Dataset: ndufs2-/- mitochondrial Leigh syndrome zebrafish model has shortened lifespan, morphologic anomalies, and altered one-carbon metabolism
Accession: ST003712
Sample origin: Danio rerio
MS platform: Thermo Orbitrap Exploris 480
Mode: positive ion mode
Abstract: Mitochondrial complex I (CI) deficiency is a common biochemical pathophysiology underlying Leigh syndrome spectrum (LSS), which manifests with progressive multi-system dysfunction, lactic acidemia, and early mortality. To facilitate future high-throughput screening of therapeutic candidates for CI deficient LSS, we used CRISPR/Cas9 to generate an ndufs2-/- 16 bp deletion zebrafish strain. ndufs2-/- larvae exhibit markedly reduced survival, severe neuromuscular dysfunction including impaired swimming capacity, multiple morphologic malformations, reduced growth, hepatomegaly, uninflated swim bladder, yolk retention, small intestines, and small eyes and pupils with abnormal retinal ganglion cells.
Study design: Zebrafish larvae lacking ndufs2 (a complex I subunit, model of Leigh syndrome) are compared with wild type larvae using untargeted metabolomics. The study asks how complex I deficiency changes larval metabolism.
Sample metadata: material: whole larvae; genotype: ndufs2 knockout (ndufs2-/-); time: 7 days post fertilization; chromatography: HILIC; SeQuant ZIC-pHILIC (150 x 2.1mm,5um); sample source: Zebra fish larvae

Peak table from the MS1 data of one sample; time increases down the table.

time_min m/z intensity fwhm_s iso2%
6.73 104.993 4.1e5 24 -
6.73 224.089 1.6e5 20 -
6.73 211.106 1.3e5 11 -
6.73 230.187 1.2e5 10 -
6.73 249.025 1.2e5 11 -
6.73 120.967 9.3e4 20 -
6.73 206.028 9.1e4 19 -
6.73 200.024 9.0e4 16 -
6.76 140.002 1.1e6 23 -
6.76 189.124 5.8e5 11 -
6.76 203.016 2.5e5 9 -
6.76 144.928 1.7e5 24 -
6.76 218.990 1.6e5 9 -
6.76 111.092 1.5e5 21 -
6.76 331.235 1.0e5 16 -
6.76 207.999 9.0e4 17 -
6.78 184.095 1.2e6 10 -
6.78 163.110 8.6e5 11 -
6.78 200.069 7.3e5 9 -
6.78 142.035 5.1e5 23 16
6.78 323.219 2.8e5 7 -
6.78 160.046 2.5e5 23 -
6.78 103.039 1.7e5 11 -
6.78 233.150 1.3e5 9 -
6.78 128.954 1.3e5 19 -
6.78 222.006 1.1e5 19 -
6.78 174.113 1.1e5 19 -
6.78 450.106 9.5e4 10 -
6.78 262.177 8.8e4 19 -
6.78 227.224 8.4e4 17 -
6.78 155.155 7.6e4 41 -
6.81 160.135 1.1e6 6 -
6.81 199.040 5.7e5 21 -
6.81 201.073 5.0e5 21 17
6.81 158.013 4.2e5 26 -
6.81 428.125 2.7e5 10 -
6.81 192.025 2.1e5 9 -
6.81 384.078 1.6e5 9 -
6.81 102.092 1.5e5 13 -
6.81 222.056 1.1e5 17 -
6.81 176.023 8.0e4 21 -
6.81 244.104 7.7e4 9 -
6.81 1084.208 7.5e4 27 -
6.83 295.130 2.3e5 19 -
6.83 283.127 2.0e5 10 -
6.83 837.396 1.4e5 16 -
6.83 264.072 1.4e5 10 -
6.83 262.979 1.2e5 17 -
6.83 280.050 9.9e4 11 -
6.83 147.114 9.5e4 9 -
6.83 1124.015 9.2e4 13 -
6.83 225.073 7.5e4 13 -
6.83 264.002 7.5e4 9 -
6.85 136.076 1.3e6 10 -
6.85 178.134 1.2e6 19 -
6.85 226.046 7.2e5 11 -
6.85 139.051 6.5e5 10 -
6.85 147.044 6.5e5 9 -
6.85 123.044 5.7e5 10 -
6.85 166.058 4.4e5 9 -
6.85 242.020 3.2e5 13 -
6.85 119.049 2.4e5 10 -
6.85 161.131 1.6e5 9 -
6.85 183.079 1.2e5 10 -
6.85 91.054 1.2e5 13 -
6.85 347.230 1.1e5 31 -
6.85 305.099 1.1e5 10 -
6.85 184.046 1.0e5 19 -
6.85 98.976 9.6e4 16 -
6.85 257.994 9.1e4 9 -
6.85 200.184 8.4e4 20 -
6.88 86.097 1.2e6 41 -
6.88 90.092 3.2e5 14 -
6.88 184.109 1.8e5 10 -
6.88 286.054 1.6e5 11 -
6.88 302.032 8.9e4 6 -
6.90 808.885 3.2e5 16 -
6.90 206.103 2.2e5 7 -
6.90 837.898 1.1e5 19 -
6.90 300.156 1.0e5 13 -
6.90 310.177 9.4e4 7 -
6.93 236.150 1.9e5 11 -
6.93 214.083 1.2e5 7 -
6.93 96.922 1.0e5 27 -
6.95 157.061 1.7e6 10 -
6.95 190.119 5.3e5 11 -
6.95 435.210 1.4e5 11 -
6.95 369.214 1.3e5 14 -
6.97 238.058 1.7e6 11 -
6.97 161.092 2.3e5 10 -
6.97 282.022 2.1e5 10 -
6.97 297.996 1.5e5 9 -
6.97 260.045 1.4e5 9 -
6.97 164.092 1.4e5 17 -
6.97 205.119 1.3e5 13 -
6.97 308.098 1.3e5 9 -
6.97 178.036 1.3e5 10 -
6.97 248.125 1.2e5 10 -
7.00 260.040 7.8e5 10 -
7.00 276.014 7.1e5 10 8
7.00 224.042 6.3e5 11 -
7.00 214.065 4.8e5 13 -
7.00 180.069 3.1e5 9 -
7.00 290.088 3.0e5 9 -
7.00 899.978 2.2e5 20 -
7.00 362.107 1.6e5 9 -
7.00 230.114 9.6e4 11 -
7.00 384.089 9.6e4 9 -
7.00 218.139 9.6e4 24 -
7.00 341.121 8.8e4 7 -
7.00 133.069 8.5e4 19 -
7.00 296.111 8.2e4 9 -
7.02 367.095 8.0e5 14 -
7.02 165.055 5.4e5 10 -
7.02 127.050 2.7e5 9 -
7.02 274.134 1.5e5 9 -
7.02 429.138 1.0e5 6 -
7.02 185.038 9.9e4 6 -
7.02 312.112 8.7e4 9 -
7.02 208.044 7.9e4 7 -
7.02 148.035 7.7e4 7 -
7.02 356.230 7.7e4 7 -
7.04 176.140 1.1e6 27 -
7.04 164.093 4.3e5 21 -
7.04 147.077 2.6e5 9 -
7.04 178.108 2.1e5 13 -
7.04 162.077 1.7e5 36 -
7.04 194.103 1.4e5 13 -
7.04 334.094 1.2e5 9 -
7.04 207.098 1.1e5 9 -
7.04 900.980 1.1e5 23 -
7.04 318.167 9.0e4 9 -
7.04 105.068 8.4e4 14 -
7.07 148.097 4.5e5 13 -
7.07 197.090 3.4e5 9 -
7.07 117.066 1.6e5 11 -
7.07 218.114 1.4e5 7 -
7.07 274.188 1.3e5 13 -
7.07 165.114 1.3e5 43 -
7.07 172.120 1.1e5 17 -
7.07 201.025 9.1e4 7 -
7.07 100.076 8.5e4 21 -
7.07 724.033 8.3e4 6 -
7.07 214.253 8.3e4 21 -
7.09 175.108 1.3e6 9 -
7.09 357.214 8.0e5 13 -
7.09 219.036 4.6e5 10 -
7.09 235.010 3.2e5 10 -
7.09 345.214 2.7e5 11 -
7.09 213.064 2.3e5 9 -
7.09 284.136 1.4e5 13 -
7.09 203.103 1.4e5 10 -
7.09 510.073 1.4e5 11 -
7.09 151.097 1.1e5 47 -
7.09 327.096 1.1e5 14 -
7.09 129.103 9.8e4 47 -
7.09 240.148 8.7e4 6 -
7.09 170.097 8.0e4 14 -
7.09 292.050 7.9e4 10 -
7.12 298.053 1.6e6 16 -
7.12 276.145 7.4e5 9 -
7.12 457.113 2.7e5 10 -
7.12 213.124 2.4e5 16 -
7.12 406.133 2.0e5 9 -
7.12 311.122 1.8e5 11 -
7.12 422.107 1.7e5 10 -
7.12 243.109 1.6e5 9 -
7.12 84.045 1.5e5 14 -
7.12 393.100 1.3e5 9 -
7.12 276.076 1.1e5 9 -
7.12 274.275 1.1e5 21 -
7.12 1083.205 1.1e5 27 -
7.12 243.135 9.4e4 11 -
7.12 150.076 9.4e4 10 -
7.12 304.151 8.7e4 10 -
7.12 374.241 7.8e4 17 -
7.14 380.045 3.7e5 11 -
7.14 268.133 3.7e5 21 -
7.14 177.087 3.2e5 9 -
7.14 166.108 3.0e5 20 -
7.14 274.141 2.1e5 10 -
7.14 279.102 2.0e5 7 -
7.14 234.109 1.8e5 10 -
7.14 487.159 1.8e5 11 -
7.14 270.149 1.7e5 20 -
7.14 113.035 1.7e5 11 -
7.14 183.044 1.7e5 10 -
7.14 747.181 1.7e5 10 -
7.14 316.025 1.5e5 11 -
7.14 174.092 1.4e5 23 -
7.14 450.123 1.3e5 10 -
7.14 318.080 1.2e5 14 -
7.14 701.348 1.2e5 9 -
7.14 379.049 1.0e5 10 -
7.14 395.023 8.7e4 7 -
7.14 296.118 8.5e4 17 -
7.14 129.066 8.4e4 43 -
7.14 1090.526 8.4e4 14 -
7.14 145.098 7.9e4 43 -
7.16 529.153 1.5e6 10 -
7.16 176.129 1.5e6 10 -
7.16 343.137 1.2e6 7 -
7.16 204.124 5.8e5 29 -
7.16 197.054 4.3e5 7 -
7.16 567.109 4.0e5 11 -
7.16 277.068 3.8e5 11 -
7.16 808.148 3.2e5 11 -
7.16 529.140 3.2e5 9 -
7.16 213.028 2.8e5 9 -
7.16 158.045 2.3e5 7 -
7.16 312.142 2.1e5 11 -
7.16 263.161 2.0e5 9 -
7.16 175.072 1.8e5 9 -
7.16 472.117 1.7e5 10 -
7.16 274.117 1.6e5 11 -
7.16 136.022 1.6e5 24 -
7.16 281.125 1.5e5 11 -
7.16 665.345 1.3e5 10 -
7.16 273.109 1.2e5 10 -
7.16 300.202 9.4e4 37 -
7.16 472.105 9.0e4 7 -
7.16 225.135 8.4e4 33 -
7.16 388.256 8.3e4 33 -
7.16 184.074 8.2e4 16 -
7.16 155.043 8.2e4 6 -
7.16 156.114 7.8e4 9 -
7.19 133.061 1.2e6 10 -
7.19 192.052 1.1e6 10 -
7.19 551.135 1.1e6 11 -
7.19 357.153 9.3e5 9 -
7.19 255.086 9.1e5 10 -
7.19 385.130 7.7e5 10 -
7.19 343.235 7.7e5 11 -
7.19 115.050 6.4e5 10 -
7.19 208.083 4.9e5 10 30
7.19 237.076 4.6e5 11 -
7.19 350.103 4.3e5 9 -
7.19 150.113 3.2e5 24 -
7.19 233.107 3.0e5 10 -
7.19 396.019 2.9e5 11 -
7.19 293.042 2.8e5 11 -
7.19 218.068 2.4e5 10 -
7.19 804.216 2.3e5 7 -
7.19 128.071 2.0e5 66 -
7.19 263.074 1.3e5 11 -
7.19 345.225 1.2e5 16 -
7.19 174.088 1.1e5 7 -
7.19 317.219 1.0e5 19 -
7.19 336.080 9.6e4 13 -
7.19 211.060 9.6e4 9 -
7.19 372.084 9.6e4 9 -
7.19 375.225 8.8e4 11 -
7.19 826.198 8.7e4 7 -
7.19 120.102 8.5e4 26 -
7.19 226.181 8.5e4 34 -
7.19 559.120 8.1e4 7 -
7.19 553.112 7.7e4 9 -
7.21 786.166 1.8e6 11 6
7.21 166.054 1.8e6 7 5
7.21 314.027 1.6e6 16 -
7.21 340.199 1.4e6 13 -
7.21 132.077 1.1e6 4 -
7.21 330.001 4.3e5 14 -
7.21 589.090 2.2e5 11 -
7.21 298.098 2.2e5 9 -
7.21 573.117 2.0e5 11 -
7.21 244.076 2.0e5 7 -
7.21 230.103 1.9e5 9 -
7.21 229.119 1.9e5 16 -
7.21 162.043 1.8e5 11 -
7.21 276.066 1.6e5 10 -
7.21 605.064 1.3e5 10 -
7.21 371.114 1.3e5 9 -
7.21 144.066 1.2e5 39 -
7.21 264.108 1.0e5 10 -
7.21 195.065 1.0e5 7 -
7.21 458.226 9.1e4 13 -
7.21 556.263 8.2e4 10 -
7.21 95.061 7.8e4 6 -
7.21 254.096 7.5e4 9 -
7.23 200.049 6.9e5 20 -
7.23 441.156 3.5e5 10 -
7.23 246.182 2.0e5 9 -
7.23 247.141 1.8e5 10 -
7.23 187.127 1.7e5 49 -
7.23 319.151 1.7e5 10 -
7.23 147.023 1.5e5 9 -
7.23 244.130 1.4e5 7 -
7.23 297.118 1.2e5 6 -
7.23 358.063 9.7e4 10 -
7.23 313.092 9.5e4 9 -
7.23 153.041 9.2e4 6 -
7.23 202.039 8.8e4 7 -
7.23 214.091 8.2e4 21 -
7.26 132.066 1.8e6 26 -
7.26 275.136 3.0e5 10 -
7.26 173.092 2.3e5 33 -
7.26 149.024 1.4e5 79 -
7.26 230.089 1.1e5 6 -
7.26 177.143 1.0e5 31 -
7.26 584.358 1.0e5 13 -
7.26 543.807 8.0e4 10 -
7.26 807.575 7.7e4 20 -
7.28 176.165 1.6e6 20 -
7.28 246.111 1.1e6 6 -
7.28 247.129 1.0e6 9 -
7.28 190.130 7.6e5 6 -
7.28 375.163 5.0e5 9 -
7.28 156.041 4.9e5 9 -
7.28 153.091 3.7e5 10 -
7.28 117.114 2.3e5 10 -
7.28 252.073 1.7e5 7 -
7.28 208.170 1.6e5 50 -
7.28 155.088 1.4e5 7 -
7.28 296.098 9.9e4 11 -
7.28 259.130 9.4e4 10 -
7.28 230.248 7.6e4 29 -
7.31 267.096 7.7e5 7 -
7.31 283.070 5.7e5 6 -
7.31 252.145 1.6e5 21 -
7.31 190.108 1.4e5 6 -
7.33 230.090 9.2e5 9 -
7.33 176.041 5.0e5 6 -
7.33 192.015 4.1e5 6 -
7.33 374.174 4.0e5 6 -
7.33 213.099 3.1e5 11 -
7.33 307.111 2.7e5 14 -
7.33 272.125 2.7e5 9 -
7.33 1161.906 1.5e5 7 -
7.33 323.091 1.5e5 4 -
7.35 246.111 1.7e6 9 -
7.35 176.165 1.6e6 10 -
7.35 276.145 4.9e5 9 -
7.35 186.100 4.6e5 9 -
7.35 303.167 3.4e5 7 -
7.35 606.873 9.0e4 6 -
7.38 678.338 3.4e5 11 -
7.38 115.070 3.0e5 10 -
7.40 376.183 1.2e6 11 -
7.40 226.776 6.8e5 13 -
7.40 247.058 6.4e5 9 -
7.40 262.129 3.4e5 6 -
7.40 242.116 3.2e5 9 -
7.40 131.082 3.2e5 27 -
7.42 824.385 5.4e5 7 -
7.42 861.344 4.8e5 4 -
7.45 249.156 1.3e6 11 -
7.45 285.129 1.2e6 16 -
7.45 787.425 7.4e5 9 -
7.45 251.142 6.6e5 13 -
7.45 416.199 5.7e5 13 -
7.45 182.048 5.0e5 10 -
7.45 87.079 4.5e5 7 -
7.45 526.283 4.5e5 7 -
7.45 651.319 4.3e5 7 -
7.45 177.168 1.9e5 43 -
7.45 394.216 1.8e5 6 -
7.47 241.130 1.4e6 11 -
7.47 656.356 1.1e6 10 -
7.47 191.103 8.6e5 10 -
7.47 230.096 5.6e5 10 -
7.47 184.074 4.7e5 11 -
7.47 955.454 4.4e5 7 -
7.47 416.186 1.5e5 11 -
7.50 136.048 1.3e6 16 -
7.50 280.093 9.3e5 14 -
7.50 88.087 8.1e5 9 -
7.50 227.103 6.5e5 13 -
7.50 248.113 2.7e5 9 -
7.50 191.127 2.3e5 16 -
7.52 148.078 1.6e6 13 -
7.52 132.066 1.4e6 215 -
7.52 1062.564 4.3e5 26 -
7.52 296.067 3.7e5 16 -
7.52 158.097 2.9e5 7 -
7.52 368.065 2.7e5 7 -
7.52 584.358 1.4e5 14 -
7.54 156.079 1.8e6 6 -
7.54 1061.060 1.0e6 24 -
7.54 369.062 7.3e5 7 -
7.54 226.776 5.3e5 11 -
7.54 91.052 4.4e5 7 -
7.54 95.061 4.3e5 10 -
7.54 305.135 4.2e5 10 -
7.54 343.165 4.0e5 19 -
7.54 156.070 3.4e5 6 -
7.54 170.093 2.9e5 10 -
7.54 121.063 2.8e5 6 -
7.54 115.063 2.1e5 6 -
7.54 112.087 2.0e5 11 -
7.57 367.067 1.3e6 11 -
7.57 156.080 1.2e6 4 -
7.57 187.060 7.6e5 9 -
7.57 214.130 6.3e5 6 -
7.57 334.131 6.0e5 17 -
7.57 264.120 5.9e5 7 -
7.57 287.147 4.0e5 7 -
7.57 156.081 3.8e5 9 -
7.57 405.210 3.6e5 9 -
7.57 97.040 3.3e5 11 -
